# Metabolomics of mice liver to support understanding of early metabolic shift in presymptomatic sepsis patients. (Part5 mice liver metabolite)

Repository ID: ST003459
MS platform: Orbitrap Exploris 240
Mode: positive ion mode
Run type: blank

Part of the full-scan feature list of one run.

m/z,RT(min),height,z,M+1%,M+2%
247.227,8.28,1.2e5,-,-,-
656.401,8.29,4.6e5,1,41,-
290.209,8.29,2.5e5,-,-,-
243.195,8.29,2.2e5,-,-,-
225.185,8.29,1.4e5,-,-,-
90.091,8.29,1.3e5,-,-,-
439.353,8.30,1.7e5,-,-,-
315.289,8.30,1.2e5,-,-,-
337.271,8.31,3.9e5,-,-,-
711.440,8.31,2.6e5,2,75,-
733.452,8.31,1.4e5,-,-,-
257.248,8.31,9.7e4,-,-,-
221.190,8.31,8.3e4,-,-,-
185.154,8.32,4.0e5,-,-,-
167.143,8.32,3.6e5,-,-,-
267.157,8.32,2.6e5,-,-,-
87.077,8.32,2.4e5,-,-,-
279.195,8.32,2.3e5,-,-,-
149.132,8.32,2.1e5,-,-,-
567.364,8.32,1.9e5,-,-,-
725.521,8.32,1.2e5,-,-,-
153.127,8.34,3.9e5,-,-,-
107.085,8.34,1.7e5,-,-,-
151.148,8.34,1.4e5,-,-,-
299.258,8.34,1.0e5,-,-,-
332.860,8.34,1.0e5,-,-,-
93.070,8.34,9.7e4,-,-,-
368.425,8.34,9.3e4,-,-,-
275.258,8.34,8.3e4,-,-,-
315.157,8.35,2.7e5,-,-,-
237.185,8.35,2.6e5,-,-,-
97.065,8.35,1.4e5,-,-,-
382.301,8.35,9.6e4,-,-,-
272.258,8.36,3.2e5,-,-,-
277.180,8.36,3.1e5,-,-,-
964.584,8.36,2.8e5,-,-,-
438.769,8.36,2.3e5,-,-,-
460.781,8.36,2.3e5,-,-,-
295.226,8.36,1.1e5,-,-,-
134.959,8.36,8.8e4,-,-,-
127.112,8.36,8.5e4,-,-,-
288.253,8.37,3.0e5,-,-,-
416.756,8.37,2.9e5,-,-,-
392.243,8.37,2.8e5,-,-,-
307.248,8.37,2.7e5,-,-,-
115.039,8.37,2.1e5,-,-,-
685.436,8.37,1.3e5,-,-,-
100.112,8.37,1.2e5,-,-,-
203.107,8.37,1.2e5,-,-,-
88.112,8.37,1.1e5,-,-,-
372.893,8.37,1.0e5,-,-,-
119.034,8.38,4.7e5,-,-,-
436.269,8.38,4.4e5,-,-,-
269.173,8.38,3.7e5,-,-,-
157.086,8.38,1.9e5,-,-,-
399.235,8.38,1.1e5,-,-,-
358.222,8.39,1.5e5,-,-,-
281.174,8.39,1.1e5,-,-,-
378.813,8.39,1.1e5,-,-,-
313.237,8.39,9.1e4,-,-,-
783.573,8.40,1.6e5,-,-,-
119.086,8.40,7.5e4,-,-,-
367.257,8.41,4.0e5,-,-,-
281.117,8.41,1.4e5,-,-,-
289.179,8.41,9.1e4,-,-,-
219.138,8.41,7.5e4,-,-,-
86.060,8.42,2.9e5,-,-,-
330.227,8.42,2.8e5,-,-,-
216.196,8.42,1.6e5,-,-,-
256.191,8.43,3.7e5,-,-,-
165.091,8.43,2.4e5,-,-,-
296.222,8.43,1.8e5,-,-,-
104.071,8.43,1.1e5,-,-,-
359.291,8.43,1.1e5,-,-,-
275.258,8.43,8.3e4,-,-,-
205.159,8.44,4.4e5,-,-,-
368.301,8.44,3.8e5,-,-,-
265.180,8.44,2.8e5,-,-,-
135.080,8.44,2.3e5,-,-,-
315.157,8.44,1.8e5,-,-,-
121.065,8.44,1.2e5,-,-,-
244.191,8.46,7.2e4,-,-,-
289.194,8.47,2.4e5,-,-,-
127.112,8.47,7.3e4,-,-,-
281.210,8.47,5.7e4,-,-,-
165.055,8.48,3.7e5,-,-,-
197.081,8.48,2.9e5,-,-,-
253.143,8.48,2.7e5,-,-,-
347.162,8.48,1.5e5,-,-,-
235.133,8.48,1.0e5,-,-,-
211.206,8.48,9.5e4,-,-,-
163.148,8.48,9.2e4,-,-,-
427.267,8.48,8.6e4,-,-,-
240.232,8.49,3.0e5,-,-,-
200.173,8.49,1.3e5,-,-,-
203.081,8.49,1.0e5,-,-,-
364.834,8.49,9.4e4,-,-,-
350.947,8.49,6.6e4,-,-,-
88.022,8.49,6.3e4,-,-,-
293.175,8.50,1.4e5,-,-,-
